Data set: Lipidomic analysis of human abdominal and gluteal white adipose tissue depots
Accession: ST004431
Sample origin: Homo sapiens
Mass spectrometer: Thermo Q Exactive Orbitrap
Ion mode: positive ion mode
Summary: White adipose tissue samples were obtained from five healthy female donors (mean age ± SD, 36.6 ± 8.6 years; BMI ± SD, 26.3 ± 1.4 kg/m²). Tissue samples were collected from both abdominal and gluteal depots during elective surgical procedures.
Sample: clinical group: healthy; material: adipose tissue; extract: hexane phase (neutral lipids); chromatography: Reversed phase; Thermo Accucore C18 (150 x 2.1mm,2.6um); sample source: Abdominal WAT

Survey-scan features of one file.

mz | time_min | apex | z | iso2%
607.392 | 9.09 | 2.8e5 | - | -
652.450 | 9.09 | 2.5e5 | - | -
624.419 | 9.09 | 1.9e5 | - | -
629.374 | 9.09 | 1.5e5 | - | -
449.362 | 9.09 | 5.6e4 | - | -
427.379 | 9.09 | 3.8e4 | - | -
377.310 | 9.14 | 3.9e4 | - | -
586.439 | 9.18 | 2.9e5 | 1 | -
511.821 | 9.18 | 4.9e4 | - | -
453.344 | 9.18 | 4.6e4 | - | -
352.103 | 9.18 | 4.0e4 | - | -
640.588 | 9.23 | 2.2e5 | 1 | -
510.453 | 9.23 | 1.5e5 | - | -
252.217 | 9.23 | 4.7e4 | - | -
530.406 | 9.27 | 5.5e4 | - | -
521.851 | 9.27 | 5.4e4 | - | -
547.400 | 9.32 | 7.6e5 | 1 | -
647.423 | 9.32 | 7.2e5 | 1 | -
569.382 | 9.32 | 5.6e5 | 1 | -
355.284 | 9.32 | 5.3e5 | 1 | -
738.523 | 9.32 | 4.6e5 | - | -
710.491 | 9.32 | 3.2e5 | - | -
383.316 | 9.32 | 2.4e5 | - | -
558.474 | 9.32 | 2.2e5 | 1 | -
592.458 | 9.32 | 1.9e5 | - | -
585.356 | 9.32 | 1.3e5 | - | -
586.505 | 9.32 | 6.7e4 | - | -
525.393 | 9.32 | 5.9e4 | - | -
580.416 | 9.32 | 5.5e4 | - | -
790.590 | 9.32 | 4.8e4 | - | -
719.855 | 9.32 | 4.3e4 | - | -
700.235 | 9.36 | 1.3e6 | 1 | 46
600.520 | 9.36 | 5.1e4 | - | -
261.149 | 9.36 | 4.7e4 | - | -
631.810 | 9.36 | 4.0e4 | - | -
292.864 | 9.36 | 4.0e4 | - | -
554.479 | 9.41 | 2.1e5 | - | -
559.434 | 9.41 | 1.9e5 | - | -
494.830 | 9.41 | 6.2e4 | - | -
504.321 | 9.41 | 5.0e4 | - | -
536.166 | 9.45 | 1.3e6 | 1 | 28
485.361 | 9.45 | 1.1e5 | - | -
590.599 | 9.45 | 7.1e4 | - | -
409.272 | 9.45 | 6.8e4 | - | -
401.218 | 9.45 | 4.8e4 | - | -
468.337 | 9.49 | 6.3e5 | - | -
445.368 | 9.49 | 6.3e5 | 1 | -
535.401 | 9.49 | 2.1e5 | - | -
493.390 | 9.49 | 1.9e5 | - | -
450.359 | 9.49 | 6.2e4 | - | -
527.370 | 9.49 | 5.7e4 | - | -
560.873 | 9.49 | 5.7e4 | - | -
429.844 | 9.49 | 4.9e4 | - | -
503.410 | 9.49 | 4.9e4 | - | -
300.217 | 9.49 | 4.7e4 | - | -
558.858 | 9.49 | 4.0e4 | - | -
330.009 | 9.49 | 4.0e4 | - | -
607.392 | 9.54 | 7.1e5 | 1 | -
652.450 | 9.54 | 5.1e5 | 1 | -
624.419 | 9.54 | 4.4e5 | 1 | -
314.147 | 9.54 | 1.1e5 | - | -
482.457 | 9.54 | 7.2e4 | - | -
463.377 | 9.54 | 4.5e4 | - | -
629.374 | 9.58 | 3.9e5 | - | -
331.003 | 9.58 | 1.3e5 | - | -
313.237 | 9.58 | 4.7e4 | - | -
504.861 | 9.63 | 7.5e4 | - | -
461.341 | 9.67 | 1.1e6 | 1 | -
480.442 | 9.67 | 2.2e5 | - | -
505.423 | 9.67 | 5.3e4 | - | -
433.365 | 9.67 | 5.1e4 | - | -
312.253 | 9.67 | 4.5e4 | - | -
294.207 | 9.67 | 4.0e4 | - | -
376.270 | 9.67 | 3.7e4 | - | -
564.359 | 9.72 | 4.6e4 | - | -
460.293 | 9.72 | 4.0e4 | - | -
510.390 | 9.76 | 5.2e4 | - | -
555.381 | 9.76 | 5.1e4 | - | -
536.505 | 9.80 | 1.5e5 | - | -
274.274 | 9.80 | 4.9e4 | - | -
306.243 | 9.80 | 4.9e4 | - | -
417.378 | 9.80 | 4.3e4 | - | -
339.289 | 9.80 | 4.2e4 | - | -
508.368 | 9.80 | 3.6e4 | - | -
539.408 | 9.85 | 2.3e5 | 1 | -
606.510 | 9.85 | 1.4e5 | - | -
308.280 | 9.85 | 7.4e4 | - | -
585.450 | 9.85 | 6.0e4 | - | -
572.848 | 9.85 | 4.7e4 | - | -
344.866 | 9.85 | 4.0e4 | - | -
580.495 | 9.89 | 1.1e5 | - | -
447.383 | 9.89 | 8.4e4 | - | -
647.384 | 9.89 | 5.3e4 | - | -
326.342 | 9.89 | 4.6e4 | - | -
536.390 | 9.89 | 4.5e4 | - | -
548.347 | 9.89 | 4.4e4 | - | -
522.598 | 9.94 | 2.6e5 | 1 | -
647.423 | 9.94 | 1.4e5 | 1 | -
758.571 | 9.94 | 7.9e4 | - | -
532.883 | 9.94 | 5.9e4 | - | -
659.515 | 9.94 | 4.5e4 | - | -
579.929 | 9.94 | 4.1e4 | - | -
402.864 | 9.94 | 4.0e4 | - | -
302.145 | 9.98 | 1.2e5 | - | -
330.009 | 9.98 | 4.7e4 | - | -
356.389 | 9.98 | 4.0e4 | - | -
998.290 | 10.02 | 6.8e5 | 1 | 86
336.129 | 10.02 | 1.0e5 | - | -
552.432 | 10.02 | 7.5e4 | - | -
478.845 | 10.02 | 7.1e4 | - | -
592.542 | 10.02 | 4.8e4 | - | -
623.956 | 10.02 | 3.9e4 | - | -
632.527 | 10.07 | 1.6e5 | - | -
385.235 | 10.07 | 5.2e4 | - | -
470.351 | 10.07 | 4.8e4 | - | -
479.107 | 10.07 | 4.8e4 | - | -
271.189 | 10.07 | 4.4e4 | - | -
519.439 | 10.11 | 1.7e5 | 1 | -
316.155 | 10.11 | 4.7e4 | - | -
291.872 | 10.11 | 4.7e4 | - | -
443.833 | 10.16 | 6.2e4 | - | -
572.434 | 10.16 | 5.8e4 | - | -
309.205 | 10.16 | 5.3e4 | - | -
470.853 | 10.16 | 4.9e4 | - | -
377.310 | 10.16 | 4.1e4 | - | -
541.450 | 10.16 | 4.0e4 | - | -
301.141 | 10.20 | 6.3e5 | - | -
335.126 | 10.20 | 4.9e5 | - | -
349.061 | 10.20 | 7.2e4 | - | -
385.154 | 10.20 | 6.2e4 | - | -
453.399 | 10.20 | 5.2e4 | - | -
561.110 | 10.20 | 5.1e4 | - | -
614.819 | 10.20 | 4.7e4 | - | -
509.505 | 10.25 | 4.2e5 | 1 | -
531.487 | 10.25 | 2.2e5 | - | -
569.399 | 10.25 | 7.2e4 | - | -
521.319 | 10.29 | 8.4e5 | 1 | -
299.111 | 10.29 | 1.9e5 | - | -
554.428 | 10.29 | 1.4e5 | - | -
429.261 | 10.29 | 7.2e4 | - | -
651.336 | 10.29 | 5.3e4 | - | -
252.051 | 10.29 | 5.0e4 | - | -
850.785 | 10.33 | 1.1e5 | 1 | -
820.740 | 10.33 | 1.0e5 | - | -
504.442 | 10.33 | 1.0e5 | - | -
514.484 | 10.33 | 9.4e4 | - | -
497.457 | 10.33 | 9.3e4 | - | -
259.133 | 10.33 | 8.9e4 | - | -
272.945 | 10.33 | 7.9e4 | - | -
659.288 | 10.33 | 7.5e4 | - | -
890.781 | 10.33 | 7.0e4 | - | -
273.185 | 10.33 | 6.9e4 | - | -
412.854 | 10.33 | 6.4e4 | - | -
257.136 | 10.33 | 6.3e4 | - | -
439.872 | 10.33 | 5.7e4 | - | -
638.469 | 10.33 | 5.3e4 | - | -
265.180 | 10.33 | 5.1e4 | - | -
790.590 | 10.33 | 5.0e4 | - | -
562.819 | 10.33 | 4.8e4 | - | -
328.012 | 10.33 | 4.5e4 | - | -
369.352 | 10.38 | 1.5e6 | 1 | -
518.457 | 10.38 | 8.4e5 | 1 | -
473.399 | 10.38 | 8.1e5 | 1 | -
357.147 | 10.38 | 7.8e5 | 1 | -
371.163 | 10.38 | 6.4e5 | 1 | -
531.442 | 10.38 | 6.0e5 | 1 | -
672.543 | 10.38 | 3.4e5 | 1 | -
343.132 | 10.38 | 3.0e5 | 1 | -
385.179 | 10.38 | 2.9e5 | 1 | -
580.495 | 10.38 | 2.8e5 | - | -
585.450 | 10.38 | 1.5e5 | - | -
686.556 | 10.38 | 1.3e5 | - | -
511.356 | 10.38 | 1.1e5 | - | -
477.097 | 10.38 | 1.1e5 | - | -
849.775 | 10.38 | 1.1e5 | - | -
677.497 | 10.38 | 1.1e5 | - | -
415.106 | 10.38 | 9.6e4 | - | -
950.803 | 10.38 | 9.5e4 | - | -
491.113 | 10.38 | 9.3e4 | - | -
365.278 | 10.38 | 8.8e4 | - | -
414.431 | 10.38 | 8.5e4 | - | -
456.141 | 10.38 | 7.9e4 | - | -
313.097 | 10.38 | 7.5e4 | - | -
507.139 | 10.38 | 7.5e4 | - | -
429.123 | 10.38 | 7.4e4 | - | -
398.174 | 10.38 | 7.4e4 | - | -
542.516 | 10.38 | 6.8e4 | - | -
955.758 | 10.38 | 6.8e4 | - | -
386.379 | 10.38 | 6.7e4 | - | -
495.382 | 10.38 | 6.7e4 | - | -
736.610 | 10.38 | 6.5e4 | - | -
544.420 | 10.38 | 6.4e4 | - | -
281.174 | 10.38 | 6.0e4 | - | -
293.211 | 10.38 | 5.7e4 | - | -
702.864 | 10.38 | 5.6e4 | - | -
318.891 | 10.38 | 5.3e4 | - | -
509.325 | 10.38 | 5.0e4 | - | -
293.173 | 10.38 | 4.7e4 | - | -
511.821 | 10.38 | 4.7e4 | - | -
780.635 | 10.42 | 3.6e5 | 1 | -
